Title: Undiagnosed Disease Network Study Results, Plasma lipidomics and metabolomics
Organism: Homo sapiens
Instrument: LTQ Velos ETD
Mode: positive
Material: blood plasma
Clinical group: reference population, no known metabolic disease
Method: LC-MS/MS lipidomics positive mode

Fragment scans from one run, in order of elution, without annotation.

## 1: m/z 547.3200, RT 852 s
<mz>283.1932 285.2144 305.2720 311.1649 403.1831 415.1651 417.2953 433.3549 435.3779 459.3343 473.2982 487.4085 489.4508 503.3997 510.8972 511.5221 512.2852 515.4088 528.7014 529.4746 530.3427 539.0197</mz>
<intensity>55 59 115 57 55 89 210 67 90 91 53 160 125 118 70 114 125 151 639 999 538 52</intensity>

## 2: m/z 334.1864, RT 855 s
<mz>97.1342 99.0575 101.0777 109.1072 111.0568 112.9704 115.0265 131.0075 139.1593 141.1243 149.0309 157.1480 167.0973 171.1157 215.1304 243.2500 274.2275 292.1824 299.1877 316.2818 317.1170 317.7322</mz>
<intensity>210 263 204 154 132 233 208 102 83 83 78 208 109 145 158 110 216 89 179 551 999 88</intensity>

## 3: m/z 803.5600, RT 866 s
<mz>124.8804 147.1207 158.8611 184.0740 203.1364 210.8345 210.8436 219.1747 220.1781 221.1802 304.1850 327.8235 342.7022 355.1533 446.0841 652.9878 672.5380</mz>
<intensity>32 36 33 185 43 25 24 999 712 148 27 34 31 30 27 32 28</intensity>

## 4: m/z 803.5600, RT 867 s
<mz>203.2371 204.1281 219.1736 220.1684 221.1205 413.3764 505.1031 560.5647 561.4042 562.3006 618.2624 673.1620 674.4062 728.5753 729.4766 730.5184 743.6273 783.9370 785.0413 785.9053 786.5537</mz>
<intensity>47 54 999 752 183 18 17 16 24 28 15 17 13 17 34 106 12 14 68 121 388</intensity>

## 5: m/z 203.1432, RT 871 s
<mz>73.0703 81.0038 82.9477 94.9460 115.1419 123.0928 129.0501 143.0887 145.1236 154.0370 157.1667 161.1220 162.0765 167.1034 169.1908 171.1938 180.0916 184.1880 185.1772 186.2071 188.1798</mz>
<intensity>23 50 76 12 20 22 54 999 159 19 189 662 245 25 123 18 131 42 684 40 38</intensity>

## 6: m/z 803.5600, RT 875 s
<mz>108.9997 184.0736 219.1748 220.1782 221.1814 240.7242 281.0602 284.1331 355.0621 578.3481 629.7659 738.9127 756.8109</mz>
<intensity>18 363 999 829 134 20 18 21 24 23 22 20 21</intensity>

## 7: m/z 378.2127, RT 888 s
<mz>97.1185 99.0452 101.1396 111.1042 113.1029 115.1329 123.1227 123.9181 137.1642 141.1091 142.1657 157.1287 195.0615 196.1702 231.1179 248.1940 318.2139 320.2835 342.2998 343.2489 360.2367 361.1925</mz>
<intensity>248 460 172 275 267 310 120 98 92 190 102 483 216 92 86 261 289 124 140 321 999 830</intensity>

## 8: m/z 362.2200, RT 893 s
<mz>97.1344 99.0519 109.0633 111.1335 113.1289 123.1502 132.1688 141.1590 157.1180 181.1656 232.2070 243.1433 259.2508 260.2286 285.2715 299.2074 302.2361 317.1952 327.1902 343.1469 344.2887 345.1879</mz>
<intensity>134 179 56 59 81 58 93 51 109 44 44 53 39 77 40 62 79 44 126 65 240 999</intensity>

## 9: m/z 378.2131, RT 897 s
<mz>97.0636 99.0164 101.1196 111.0894 113.1091 115.0344 123.0815 127.1568 141.1696 157.1599 191.0719 195.1257 248.0450 290.2259 315.2514 318.3157 342.2851 343.2696 359.2200 360.2753 361.2422 369.3054</mz>
<intensity>319 519 197 229 410 428 248 82 163 450 81 218 349 95 140 264 193 201 246 999 671 109</intensity>

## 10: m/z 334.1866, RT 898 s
<mz>97.0877 99.1353 111.1358 113.0924 115.1483 123.1558 139.0864 149.1243 157.1125 167.1277 169.0764 171.0996 201.1239 204.1805 215.0735 257.1703 274.2209 288.3133 298.3350 299.1909 316.2535 317.1727</mz>
<intensity>243 100 233 191 208 96 62 132 107 197 293 233 55 125 235 77 83 63 80 332 499 999</intensity>

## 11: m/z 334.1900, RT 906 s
<mz>99.0451 101.1256 111.1072 113.0538 115.0768 123.1196 139.1345 141.1726 149.1406 151.1783 157.1356 167.1840 169.1293 171.2140 204.2573 215.1770 241.2125 271.2136 274.2689 299.1991 316.3152 317.2416</mz>
<intensity>336 485 362 204 290 135 112 193 203 132 356 225 225 361 146 346 144 110 184 229 923 999</intensity>

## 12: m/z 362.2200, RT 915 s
<mz>95.0879 97.1237 99.1005 111.1351 113.0711 115.1091 123.0825 132.1049 133.1637 139.1703 141.0783 157.1761 231.2473 285.1578 302.0538 304.1808 316.2061 318.2786 326.3152 327.1487 344.3495 345.2555</mz>
<intensity>45 119 175 69 149 78 57 115 64 38 47 118 51 45 132 41 36 40 38 186 330 999</intensity>

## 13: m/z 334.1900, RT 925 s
<mz>97.0303 101.0910 109.1279 111.1365 113.1155 115.1009 127.0634 131.1179 139.1283 149.1515 155.1598 157.1455 167.0974 169.0664 171.1750 203.2173 215.2110 257.2198 299.1125 306.2478 316.1812 317.1311</mz>
<intensity>155 183 90 125 187 179 78 73 84 176 77 73 84 213 176 72 216 85 190 138 589 999</intensity>

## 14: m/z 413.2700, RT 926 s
<mz>171.0246 189.0720 209.0966 212.9303 223.1679 253.1702 255.1887 267.2010 281.2054 283.0559 301.1546 311.2965 313.1567 325.0737 339.2050 353.1878 354.9238 367.3170 377.2748 394.3855 395.2731 396.3126</mz>
<intensity>60 36 46 37 37 32 50 35 35 85 999 38 381 81 42 94 38 50 52 55 314 65</intensity>

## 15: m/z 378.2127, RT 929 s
<mz>99.0083 101.0679 111.0204 112.9795 115.1259 123.0949 137.0594 140.9387 142.1309 157.1186 159.1259 248.2763 290.2686 318.0694 320.2904 342.2100 343.1815 359.4104 360.3363 361.1936 369.2073 369.8872</mz>
<intensity>388 261 173 207 405 245 104 173 151 378 100 314 145 297 184 117 246 366 999 720 280 228</intensity>

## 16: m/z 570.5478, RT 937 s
<mz>121.1217 123.1205 135.1474 137.1149 149.0577 153.1721 163.1519 207.1902 215.0453 225.1982 254.2833 271.2762 272.2953 283.2344 311.3809 328.3172 371.2780 496.5205 514.5592 535.1641 552.4410 553.4268</mz>
<intensity>38 49 75 56 54 42 48 58 45 411 200 80 999 43 79 131 50 124 35 45 88 457</intensity>

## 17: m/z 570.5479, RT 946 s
<mz>121.0611 123.0630 135.0802 137.0909 149.1147 172.1831 207.1709 215.1540 225.1738 254.2809 271.2589 272.2950 283.2376 311.3520 328.3938 458.1940 496.5014 513.5150 514.2424 552.5150 553.3997 570.5515</mz>
<intensity>27 37 54 31 42 21 29 22 300 133 53 633 22 37 93 24 95 54 252 29 173 999</intensity>

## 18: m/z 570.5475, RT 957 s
<mz>121.1117 123.1125 125.1520 135.1432 149.1253 151.1567 153.1193 158.1793 163.1769 207.2310 215.1712 225.2347 254.3049 272.3140 283.2710 311.3246 328.3504 371.3619 496.5909 514.5504 552.5341 553.5051</mz>
<intensity>46 55 27 95 65 36 31 37 31 44 33 475 229 999 31 63 136 18 116 39 38 195</intensity>

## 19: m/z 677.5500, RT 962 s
<mz>124.9999 184.0737 185.0774 186.0781</mz>
<intensity>19 999 278 122</intensity>

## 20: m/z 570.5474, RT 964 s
<mz>121.0827 123.1251 135.1073 136.0838 137.1772 149.1240 150.1230 151.1406 153.1530 163.2039 172.2047 207.2245 225.1835 253.2594 254.3143 272.3139 283.2606 328.3683 496.5713 514.6697 552.4865 553.4786</mz>
<intensity>46 49 94 13 48 77 11 38 28 28 40 50 487 25 224 999 22 132 130 31 12 56</intensity>

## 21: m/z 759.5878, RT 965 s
<mz>123.0420 124.9986 137.0571 140.9537 149.0451 181.0838 184.0737 185.0768 221.0858 237.1090 281.0523 282.0501 299.0613 341.0196 342.0183 344.9769 356.0669 359.0297 360.0267 415.0369 416.0385 640.4485</mz>
<intensity>66 40 47 39 99 42 999 55 52 40 134 62 95 84 68 47 40 65 56 60 75 42</intensity>

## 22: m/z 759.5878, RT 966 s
<mz>184.1524 281.0605 282.0521 342.0107 429.1841 430.1376 431.2032 503.0306 504.1921 570.9393 573.6225 574.6949 618.7239 629.4703 635.5007 671.4584 699.5814 700.5908 701.6235 724.5897 741.6744 742.5834</mz>
<intensity>403 479 440 234 455 369 235 646 813 245 267 318 275 549 723 323 584 839 482 359 999 569</intensity>

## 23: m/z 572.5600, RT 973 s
<mz>121.0977 135.1082 136.1123 137.0902 149.1486 150.1813 172.1826 225.1557 226.1930 254.2887 255.2824 272.3156 273.2894 274.3375 283.2737 311.3164 328.3486 329.3297 497.5837 515.5875 554.4099 555.4751</mz>
<intensity>45 122 76 62 58 47 45 504 347 183 211 997 999 77 86 51 123 173 205 44 50 70</intensity>

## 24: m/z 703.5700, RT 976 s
<mz>184.0409 185.0245 186.0300 684.5865 685.5944</mz>
<intensity>999 211 42 118 58</intensity>

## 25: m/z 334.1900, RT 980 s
<mz>97.0728 99.1304 101.1278 109.0700 113.0866 115.0976 131.1102 141.0421 157.1535 167.0423 169.0730 171.1658 179.2205 187.2033 215.0441 257.2073 274.2536 276.2404 299.2473 306.2710 316.1891 317.2249</mz>
<intensity>262 135 239 154 179 207 71 101 329 84 225 194 56 63 509 81 122 64 189 71 514 999</intensity>

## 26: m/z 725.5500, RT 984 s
<mz>540.6312 541.5856 542.5778 664.9926 665.6591 666.4517</mz>
<intensity>10 45 14 158 999 243</intensity>

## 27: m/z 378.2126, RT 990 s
<mz>95.1208 99.1092 101.0828 112.8802 115.1162 123.1357 137.1205 157.0881 159.0970 177.2230 178.9958 181.0861 195.2319 231.2036 248.1821 289.2536 318.2546 342.2523 343.2073 359.4115 360.2459 361.2348</mz>
<intensity>103 482 165 232 287 313 107 385 129 83 73 88 113 84 229 90 275 116 132 225 999 945</intensity>

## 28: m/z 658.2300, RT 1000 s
<mz>163.0609 165.0581 181.0719 184.0712 223.0638 237.0798 238.0805 239.0765 311.0988 312.0996 313.0964</mz>
<intensity>60 11 14 12 16 999 308 410 54 24 47</intensity>

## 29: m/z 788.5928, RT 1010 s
<mz>97.0645 104.1066 125.0005 133.0864 133.9330 184.0737 185.0792 200.0618 227.7991 262.9660 330.1261 375.2719 399.0480 444.2254 450.2960 464.6959 502.3287 519.5388</mz>
<intensity>16 25 26 25 13 999 24 14 18 17 16 16 17 22 22 17 43 14</intensity>

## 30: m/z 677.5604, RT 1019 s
<mz>184.0138 415.2244 433.3162 471.2997 547.3578 553.4582 565.3051 577.4285 589.1611 617.4377 619.2973 620.6512 621.3535 641.5667 645.4911 659.4946 660.4933</mz>
<intensity>999 14 15 27 30 19 19 10 17 23 20 19 202 13 16 123 23</intensity>

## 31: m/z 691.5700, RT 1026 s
<mz>125.0001 184.0739 185.0775 186.0782</mz>
<intensity>19 999 275 116</intensity>

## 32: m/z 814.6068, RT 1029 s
<mz>109.1010 131.0856 146.9822 184.0738 427.2221 513.2410 609.4886 631.4706 755.4637</mz>
<intensity>11 11 390 163 20 36 200 999 126</intensity>

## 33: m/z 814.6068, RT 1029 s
<mz>631.5067 755.4605 756.5499</mz>
<intensity>129 999 261</intensity>

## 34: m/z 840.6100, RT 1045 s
<mz>184.0405 524.3461 528.4101 603.5828 627.6228 643.7264 644.7360 654.6628 655.7200 657.4564 713.1041 769.5699 780.0098 780.6926 781.5614 782.6369 796.7476 802.6427 803.6528 808.8051 822.5594 823.5425</mz>
<intensity>159 30 18 47 120 51 18 34 106 190 14 17 34 160 999 135 51 167 29 25 44 32</intensity>

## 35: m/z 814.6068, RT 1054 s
<mz>104.1068 119.0868 121.1005 159.0939 174.8698 184.0736 341.3060 342.3091 343.3099 387.2871 428.9633 502.3305 503.3379 504.3449 524.3100 629.5439 673.5190</mz>
<intensity>67 59 48 47 43 999 187 191 89 55 44 484 130 59 112 285 66</intensity>

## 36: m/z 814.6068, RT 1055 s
<mz>184.0799 502.3328 503.5682 504.3625 524.3412 544.3446 627.5793 628.6024 629.5343 630.1746 672.8507 673.6486 674.5798 715.7026 754.5809 755.4998 756.5752 782.6677 796.6599</mz>
<intensity>13 61 29 22 11 22 120 189 999 40 37 178 47 10 21 31 943 20 13</intensity>

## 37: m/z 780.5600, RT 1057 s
<mz>184.0784 496.3411 595.5266 596.5123 597.5355 719.7021 720.5551 721.4983</mz>
<intensity>539 10 22 160 50 122 999 302</intensity>

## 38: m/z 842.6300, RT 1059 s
<mz>348.2950 464.4084 502.4068 503.4807 526.2720 600.3568 657.5781 659.6011 702.9933 712.6730 761.3771 771.5731 779.7029 782.7335 783.6190 784.6968 804.6918 805.6523 806.7473 823.8537 824.8472 825.6848</mz>
<intensity>18 37 103 33 37 93 20 104 20 28 19 40 19 152 302 338 999 271 51 31 67 68</intensity>

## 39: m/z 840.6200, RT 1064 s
<mz>103.8711 114.9804 143.9609 146.9824 184.0737 222.0561 257.2847 302.2340 441.0019 500.3172 502.3304 516.7403 552.1471 613.8074 635.5101 654.5794 655.5630 657.4883 670.4594 686.7124 781.4830 828.0620</mz>
<intensity>31 29 25 85 999 27 28 26 32 42 67 26 34 29 47 27 81 447 34 27 163 28</intensity>

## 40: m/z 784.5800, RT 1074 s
<mz>184.0975 185.0370 186.1186 723.5089 724.5571 725.5610</mz>
<intensity>999 168 22 23 181 116</intensity>

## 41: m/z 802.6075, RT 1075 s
<mz>104.1071 124.9993 146.9823 184.0737 185.0777 240.0263 282.0435 444.2192 445.2241 502.3318 503.2904 504.2891 597.4902 618.5237 619.4692 638.4311 652.4390 653.4468 682.4490 683.4561 742.4520 743.4580</mz>
<intensity>50 34 218 999 86 32 59 458 154 36 106 39 51 35 326 34 92 43 183 155 65 80</intensity>

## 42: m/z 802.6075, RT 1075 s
<mz>184.1568 444.2379 502.3086 503.3770 504.3440 603.6678 619.5317 661.6846 682.4830 683.6412 742.6054 743.5958 744.6656 759.4611 766.6122 767.6669 783.9641 784.7321 785.6555</mz>
<intensity>44 27 15 65 29 17 43 12 43 36 157 369 999 18 11 16 28 45 22</intensity>

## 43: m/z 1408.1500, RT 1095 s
<mz>367.1509 685.5775 686.6356 703.6658 704.5587 705.5001 717.6086 718.6064 807.7249 886.6976 887.6471 888.6056 889.5612</mz>
<intensity>14 29 33 894 999 213 35 43 11 546 767 197 11</intensity>

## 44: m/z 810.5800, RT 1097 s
<mz>125.0000 184.0737 185.0773 186.0780 187.0815</mz>
<intensity>39 999 291 208 30</intensity>

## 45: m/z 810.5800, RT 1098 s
<mz>184.0504 185.0632 186.0569 187.1031 498.3875</mz>
<intensity>999 348 220 27 12</intensity>

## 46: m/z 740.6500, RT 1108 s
<mz>184.0661 185.0290 185.9940 599.5010 681.4999 710.7769 721.6752 722.6462</mz>
<intensity>999 228 52 18 22 110 93 96</intensity>

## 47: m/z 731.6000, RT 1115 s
<mz>184.0852 185.0741 186.0746 237.0332 238.2544 680.9670 682.1888 713.6714</mz>
<intensity>999 258 141 26 14 19 351 190</intensity>

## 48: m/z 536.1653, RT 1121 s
<mz>147.0661 149.0452 167.0557 207.0326 221.0849 223.0641 225.0434 239.0954 281.0517 283.0307 297.0823 299.0624 326.9666 341.0187 344.9773 355.0704 359.0292 399.0067 415.0377 503.1103</mz>
<intensity>124 553 76 11 144 114 39 44 999 12 16 830 120 151 201 33 130 12 557 32</intensity>

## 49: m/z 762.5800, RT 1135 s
<mz>184.0782 185.0324 186.0325 187.0595 188.1128</mz>
<intensity>999 490 487 132 17</intensity>

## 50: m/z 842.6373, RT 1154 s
<mz>96.9055 107.0872 146.9821 147.1300 161.0530 184.0737 209.0472 248.8651 329.9787 337.9483 486.6550 491.1872 502.3471 513.2360 566.7320 637.5197 659.5021 672.8165 783.4932 796.2111</mz>
<intensity>13 13 320 14 15 239 12 14 12 15 13 14 13 30 14 161 999 14 122 13</intensity>

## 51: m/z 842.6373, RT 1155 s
<mz>184.1126 659.6066 782.7830 783.6328 784.7040</mz>
<intensity>10 124 37 999 226</intensity>

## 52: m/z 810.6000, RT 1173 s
<mz>184.0560 185.0385 186.0784 626.5897 629.7330 749.6483 750.6097 751.6134</mz>
<intensity>999 131 13 17 11 18 101 50</intensity>

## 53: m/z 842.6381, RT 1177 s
<mz>119.0272 124.9996 146.9820 184.0737 241.1528 243.1044 248.9218 261.9278 397.9716 637.5469 657.8350 659.5290 687.8607 783.5209</mz>
<intensity>11 27 60 999 12 11 14 13 11 26 10 134 11 110</intensity>

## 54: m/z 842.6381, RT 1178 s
<mz>184.0731 462.3767 528.4255 544.3624 550.4276 657.6432 659.6763 701.7018 767.6118 782.7385 783.5897 784.6339 810.6683 824.9561</mz>
<intensity>133 12 11 31 32 24 47 10 10 156 999 829 22 16</intensity>

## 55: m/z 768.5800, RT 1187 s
<mz>184.0866 185.0267 186.1467 481.4164 482.4490 526.4507 527.3517 528.4465 585.5523 587.7404 627.5826 643.6850 644.6367 708.6628 709.5628</mz>
<intensity>999 153 46 15 16 34 67 30 45 11 37 12 11 23 188</intensity>

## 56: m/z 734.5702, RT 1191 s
<mz>163.9271 184.0488 496.3600 592.5571 593.5385 609.5156 610.5787 690.5120 691.5273</mz>
<intensity>19 999 14 73 40 13 14 207 114</intensity>

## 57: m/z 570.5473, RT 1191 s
<mz>121.0914 123.1154 125.1634 135.0756 149.1691 162.9471 207.1633 215.1768 225.2737 243.1259 254.2920 272.2850 283.3474 299.2437 311.3247 328.3235 371.2806 496.5436 514.5402 552.3821 553.4880 562.0074</mz>
<intensity>55 57 30 94 64 33 39 56 525 28 213 999 44 25 87 142 29 117 30 54 313 26</intensity>

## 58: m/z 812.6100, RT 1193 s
<mz>184.0751 185.0444 186.0646 367.2288 523.4918 751.6157 752.5775 753.5782 769.5407</mz>
<intensity>999 161 19 13 10 13 143 60 39</intensity>

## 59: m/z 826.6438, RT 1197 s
<mz>184.0919 353.2385 462.4692 463.8316 464.5241 478.4368 643.5403 650.8433 681.6615 684.5252 767.5842 768.7386 776.2823 778.2975 783.5861 787.9913 794.6823 796.5974 808.5448 809.7423 817.2426 826.6355</mz>
<intensity>126 30 59 46 127 44 51 34 35 38 999 536 32 33 42 34 70 38 165 68 32 842</intensity>

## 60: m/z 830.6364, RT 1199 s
<mz>125.0004 146.9821 151.0337 184.0737 185.0770 220.1156 230.8467 445.2720 472.2510 492.5877 589.5090 625.5135 646.5457 647.4388 647.5691 753.4807 771.5645</mz>
<intensity>34 107 19 999 132 19 22 50 26 22 25 24 35 160 160 20 30</intensity>

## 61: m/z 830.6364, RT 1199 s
<mz>184.0406 185.1202 504.4488 548.4761 550.4379 645.7946 647.5807 702.3568 707.5687 770.8298 771.6517 772.6870 787.5779 790.7898 791.7933 792.6544 794.6893 795.7214 798.8140 800.9650 812.7609 816.7258</mz>
<intensity>95 19 78 13 36 19 179 13 34 80 999 379 17 92 55 18 60 23 29 15 55 13</intensity>

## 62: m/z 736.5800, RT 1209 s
<mz>125.0000 184.0737 185.0772 186.0779</mz>
<intensity>27 999 240 102</intensity>

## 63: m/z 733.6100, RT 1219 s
<mz>124.9999 184.0736 185.0771 186.0779</mz>
<intensity>17 999 250 102</intensity>
